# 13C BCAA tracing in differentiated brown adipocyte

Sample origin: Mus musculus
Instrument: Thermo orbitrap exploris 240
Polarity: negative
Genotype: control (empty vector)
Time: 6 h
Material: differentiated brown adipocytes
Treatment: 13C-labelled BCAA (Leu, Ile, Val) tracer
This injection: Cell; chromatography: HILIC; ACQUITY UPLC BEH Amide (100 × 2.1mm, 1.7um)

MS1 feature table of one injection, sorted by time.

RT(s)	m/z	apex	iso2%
205	123.9493	3.2e5	-
205	330.4816	2.4e5	-
205	106.9228	2.1e5	-
205	499.6564	1.9e5	-
205	498.9906	1.8e5	-
205	251.0402	1.1e5	-
205	91.9667	9.5e4	-
206	89.9697	5.8e5	-
206	144.9700	5.7e5	-
206	125.9464	3.4e5	-
206	329.4831	2.6e5	-
206	301.9829	2.1e5	-
206	108.9198	2.0e5	-
206	356.9825	1.6e5	-
206	497.6594	1.5e5	-
206	460.9922	1.0e5	-
206	464.9866	9.7e4	-
206	407.9887	8.2e4	-
207	165.0768	1.0e6	-
207	200.0980	2.7e5	-
207	74.9402	2.3e5	-
207	694.6675	1.8e5	-
207	202.0941	1.8e5	-
207	281.0547	1.6e5	-
207	198.0176	1.4e5	-
207	327.4860	1.1e5	-
207	127.9435	1.1e5	-
207	498.3251	1.9e5	-
207	500.3221	1.3e5	-
207	839.3382	1.3e5	-
207	693.3362	1.3e5	-
207	427.6534	8.5e4	-
208	496.9934	1.1e5	-
209	157.0273	8.7e5	36
210	695.9987	1.5e5	-
210	515.9929	8.6e4	-
211	225.0244	3.7e5	-
211	181.0718	2.6e5	-
211	839.0057	1.4e5	-
211	331.4801	1.1e5	-
211	121.0507	1.1e5	-
211	224.0280	1.0e5	-
211	236.0929	3.4e5	-
212	837.5079	1.2e5	-
213	838.6727	1.5e5	41
213	836.5094	8.7e4	-
213	136.8632	8.4e4	-
213	802.6713	7.7e4	-
214	199.0380	9.2e5	-
214	288.0858	7.9e5	38
214	838.0069	2.7e5	-
214	229.1346	1.6e5	-
214	840.0039	1.6e5	-
214	784.3376	1.2e5	-
214	803.3373	7.8e4	-
214	692.6705	7.6e4	-
214	835.0118	7.0e4	-
214	189.9549	7.0e4	-
215	252.9417	1.7e5	-
215	174.9642	1.5e5	-
215	838.5062	1.1e5	-
215	783.0067	1.0e5	-
215	783.6722	9.8e4	-
216	170.9855	1.7e5	-
216	837.0086	1.6e5	-
216	177.9985	9.6e4	-
216	176.0387	9.1e5	-
216	136.8632	1.1e5	-
216	192.9457	9.1e4	-
216	179.0487	8.8e4	-
216	281.2488	7.2e4	-
217	135.0759	8.4e5	-
217	188.9516	8.3e5	-
217	190.9487	5.4e5	-
217	132.8679	3.6e5	-
217	120.0569	3.1e5	-
217	198.9545	2.1e5	-
217	134.8649	2.0e5	-
217	134.8662	9.9e4	-
218	162.9824	7.2e5	-
218	122.0721	7.0e5	-
218	208.1286	4.8e5	-
218	128.0354	4.1e5	-
218	75.0088	3.3e5	-
218	117.0194	3.0e5	-
218	118.9926	2.5e5	-
218	116.0354	2.4e5	-
218	168.9894	1.9e5	-
218	330.9191	1.7e5	-
218	205.0289	1.4e5	-
218	158.9105	1.4e5	-
218	165.0193	1.3e5	-
218	88.0040	1.2e5	-
218	145.0507	8.0e4	-
218	126.0309	7.9e4	-
218	102.0197	7.7e4	-
218	202.1090	7.3e4	-
219	117.0556	1.0e6	-
219	166.0179	8.1e5	-
219	156.9123	5.0e5	-
219	115.0037	4.6e5	-
219	137.0357	7.5e4	-
220	99.0281	1.1e6	-
220	190.0371	9.9e5	-
220	134.8947	9.4e5	-
220	358.1270	5.2e5	-
220	332.0593	5.1e5	-
220	303.0855	4.6e5	-
220	155.9112	4.4e5	-
220	170.0239	3.9e5	-
220	169.8337	3.8e5	-
220	323.0403	3.5e5	29
220	365.0148	3.3e5	-
220	157.9082	3.3e5	-
220	137.9867	2.9e5	-
220	136.8917	2.7e5	-
220	290.0632	2.7e5	-
220	251.0798	2.6e5	-
220	283.2644	2.4e5	-
220	96.9698	2.4e5	-
220	108.9020	2.3e5	-
220	128.9992	2.1e5	-
220	267.0909	2.0e5	-
220	334.0562	1.9e5	-
220	530.3022	1.9e5	-
220	96.9221	1.9e5	-
220	287.0635	1.9e5	-
220	189.1133	1.6e5	-
220	130.9962	1.5e5	-
220	272.0545	1.5e5	-
220	360.1241	1.5e5	-
220	305.0825	1.5e5	-
220	171.8318	1.5e5	-
220	258.0555	1.4e5	-
220	172.0210	1.4e5	-
220	192.0303	1.3e5	-
220	558.3340	1.3e5	-
220	367.0118	1.3e5	-
220	110.8991	1.2e5	-
220	245.0798	1.2e5	-
220	223.0218	1.0e5	-
220	253.0776	1.0e5	-
220	158.9092	9.8e4	-
220	287.0906	9.6e4	-
220	287.0555	9.5e4	-
220	160.9355	9.4e4	-
220	148.8639	8.5e4	-
220	323.0227	8.2e4	-
220	135.8948	7.6e4	-
220	227.0673	7.1e4	-
220	276.0298	7.1e4	-
221	119.9471	6.3e5	-
221	129.0558	5.8e5	-
221	255.2331	4.8e5	-
221	436.2833	4.3e5	-
221	159.0299	2.6e5	-
221	158.0492	1.4e5	-
221	129.0194	1.2e5	-
221	153.9816	1.2e5	-
221	197.0569	9.3e4	-
221	179.0379	7.5e4	-
221	240.0362	5.4e5	-
221	204.0756	3.9e5	-
221	245.1524	2.6e5	-
221	177.0404	1.8e5	-
221	237.0617	1.5e5	-
221	253.0328	1.4e5	-
221	180.0311	1.3e5	-
221	392.0337	1.2e5	-
221	300.1204	1.0e5	-
221	113.9914	9.8e4	-
221	198.9077	7.8e4	-
221	190.0179	7.4e4	-
222	385.1462	2.0e5	-
222	350.0587	1.7e5	-
222	582.3784	1.6e5	-
222	160.0434	1.4e5	-
222	225.9267	1.3e5	-
222	199.0590	7.5e4	-
222	88.0404	7.4e4	-
222	197.8080	7.3e4	-
223	101.0348	1.3e5	-
223	580.3626	1.3e5	-
223	160.0450	1.1e5	-
223	382.1717	1.0e5	-
223	129.0306	7.5e4	-
224	179.0381	1.0e5	-
224	275.1251	7.9e4	-
224	162.9399	7.9e4	-
225	106.0411	1.6e5	-
225	109.0408	1.3e5	-
225	554.3468	6.0e5	-
225	157.0367	2.8e5	-
225	228.0433	2.6e5	-
225	250.0254	2.4e5	-
225	255.0624	2.1e5	-
225	223.0824	2.0e5	-
225	74.0247	1.8e5	-
225	277.0444	1.7e5	-
225	220.0650	9.6e4	-
225	230.0404	8.5e4	-
225	252.0224	7.3e4	-
226	182.9887	1.1e5	-
226	356.1031	1.0e5	-
226	119.0171	7.7e4	-
227	99.0279	8.3e5	-
228	103.0401	3.0e5	-
228	163.0513	1.4e5	-
228	180.0279	7.4e4	-
229	105.0468	7.8e4	-
230	124.9841	9.4e4	-
230	201.0671	8.6e4	-
230	462.2991	3.7e5	-
230	132.0294	1.2e5	-
230	98.0263	1.1e5	-
231	115.0037	6.9e5	-
231	178.0510	3.5e5	-
231	301.0891	2.3e5	-
231	450.2991	8.4e4	-
232	274.0701	5.5e5	33
232	167.8367	2.4e5	-
232	319.0276	1.6e5	-
232	474.0760	1.4e5	-
232	283.0508	1.4e5	15
232	171.8319	9.0e4	-
232	257.0435	8.2e4	-
233	582.3784	7.4e5	-
233	558.3342	1.4e5	-
233	585.3529	1.4e5	-
233	521.2612	9.2e4	-
233	206.0207	7.4e4	-
234	580.3626	4.4e5	-
234	193.1096	2.5e5	-
234	117.0104	1.1e5	-
234	583.3369	9.7e4	-
234	556.3177	7.3e4	-
235	139.9846	3.0e5	-
235	568.3626	2.6e5	-
235	224.9622	2.1e5	-
235	422.2676	1.3e5	-
235	255.0472	7.5e4	-
235	284.0625	7.5e4	-
236	557.3212	4.3e5	-
236	176.0387	3.8e5	-
236	530.3023	3.5e5	33
236	566.3469	9.7e4	-
236	412.1571	9.4e4	-
236	166.0146	8.0e4	-
236	245.1032	7.5e4	-
237	103.0311	2.3e5	-
237	346.0459	1.9e5	-
237	235.1817	1.4e5	-
237	500.2784	9.6e4	-
238	115.0401	1.0e6	-
238	552.3311	8.2e5	-
238	480.3097	3.9e5	-
238	555.3055	1.4e5	-
238	342.1303	1.3e5	-
238	528.2866	1.2e5	-
238	286.0505	1.2e5	-
239	540.3311	4.7e5	6
239	202.0729	1.5e5	-
239	543.3055	9.8e4	-
240	116.0071	7.3e5	-
240	478.2940	6.6e5	-
240	190.0544	2.9e5	-
240	466.2940	2.3e5	-
240	540.3672	9.2e4	-
240	177.9993	8.0e4	-
240	122.0726	9.7e5	-
240	117.0104	4.2e5	-
240	117.0558	2.5e5	-
240	102.0278	1.8e5	-
240	526.3154	1.1e5	-
241	452.2783	8.0e5	6
241	464.2784	1.1e5	-
243	450.2627	8.3e5	-
243	217.0031	4.9e5	-
243	103.0311	2.6e5	-
243	485.0920	2.6e5	25
243	191.0497	7.3e4	-
244	104.0345	1.3e5	-
244	100.0212	9.5e4	-
244	438.2626	7.4e4	-
245	438.2990	1.1e5	-
246	116.0071	5.7e5	-
246	197.0430	4.9e5	9
246	182.9301	3.3e5	42
246	224.0677	3.0e5	6
246	92.9280	2.8e5	-
246	298.0701	2.7e5	-
246	94.9251	2.0e5	-
246	167.8367	1.6e5	-
246	155.9111	1.0e5	-
246	163.8403	8.4e4	-
246	300.0672	7.9e4	-
246	215.0328	7.4e4	-
246	198.9077	7.4e4	-
246	223.0824	1.2e5	-
247	325.0891	5.0e5	5
247	181.0004	8.5e4	-
247	448.3068	7.0e4	-
248	103.0311	2.4e5	-
249	151.0262	3.6e5	-
251	80.9652	7.8e5	-
251	165.9428	2.4e5	-
251	195.9534	2.3e5	-
251	244.9408	2.0e5	-
251	226.0834	1.9e5	-
251	258.0555	1.3e5	-
251	321.0513	1.3e5	-
251	286.1047	9.9e4	-
251	144.0303	1.1e5	-
253	172.9579	1.5e5	-
254	202.0737	1.1e5	-
255	89.0245	1.1e6	-
255	190.8594	9.6e4	-
256	272.0349	8.8e4	-
256	116.9725	7.9e4	-
257	303.0504	1.3e5	33
257	285.1193	1.1e5	-
257	117.0558	8.3e4	-
258	330.0694	2.3e5	-
258	349.0762	9.8e4	-
258	352.0507	7.6e4	-
259	201.0256	5.8e5	-
260	132.0294	1.2e5	-
260	192.9586	8.2e4	-
262	217.0031	7.1e5	-
262	219.9776	9.0e4	-
262	299.0065	8.0e4	-
262	283.0288	7.1e4	-
262	143.9915	7.6e4	-
264	188.0613	2.3e5	-
264	146.9831	1.1e5	-
265	115.0207	6.4e5	-
265	71.0139	5.7e5	-
265	288.9863	4.1e5	-
265	217.0120	3.6e5	-
265	307.0351	3.4e5	-
265	243.9681	3.1e5	-
265	261.0468	2.4e5	-
265	244.0263	2.2e5	-
265	216.9902	2.1e5	-
265	488.0914	2.0e5	-
265	270.9756	1.7e5	-
265	185.0124	1.3e5	-
265	171.1026	1.1e5	-
265	224.0792	9.5e4	-
265	177.9572	8.2e4	-
265	153.0655	8.0e4	-
266	203.0858	8.4e5	-
266	203.0868	8.0e5	-
266	171.0275	5.9e5	-
266	433.1442	5.0e5	-
266	190.0521	4.4e5	-
266	293.0337	3.8e5	-
266	291.0575	3.4e5	-
266	787.2841	3.3e5	-
266	225.9267	2.6e5	-
266	432.1482	2.3e5	-
266	114.0243	1.9e5	-
266	157.1234	1.6e5	-
266	287.9899	1.2e5	-
266	389.0374	1.2e5	-
266	165.8374	1.1e5	-
267	512.3360	2.2e5	-
267	331.0333	1.1e5	-
267	211.0089	1.1e5	-
267	125.8991	8.0e4	-
267	190.0612	7.7e4	-
268	119.0350	4.4e5	-
268	119.9470	3.9e5	-
268	313.0520	9.7e4	-
268	135.0271	7.5e4	-
268	174.0020	2.3e5	-
268	277.0243	2.2e5	-
268	192.9983	1.2e5	-
269	189.0577	7.6e5	-
269	247.0138	2.2e5	-
269	89.0463	1.0e5	-
269	114.0197	1.0e5	-
269	286.0506	7.4e4	-
270	231.0361	1.6e5	-
270	133.0315	1.2e5	-
270	213.0516	9.0e4	-
271	103.0401	1.3e5	-
271	251.0746	9.2e4	-
272	216.9902	2.7e5	-
272	244.0262	2.1e5	-
272	176.0024	9.4e4	-
273	189.9711	1.5e5	-
273	214.0156	1.4e5	-
273	165.9816	9.7e4	-
273	127.0014	8.2e4	-
273	136.8918	7.4e4	-
274	116.0071	5.2e5	-
274	92.9280	2.4e5	-
274	134.8947	1.8e5	-
274	94.9251	1.8e5	-
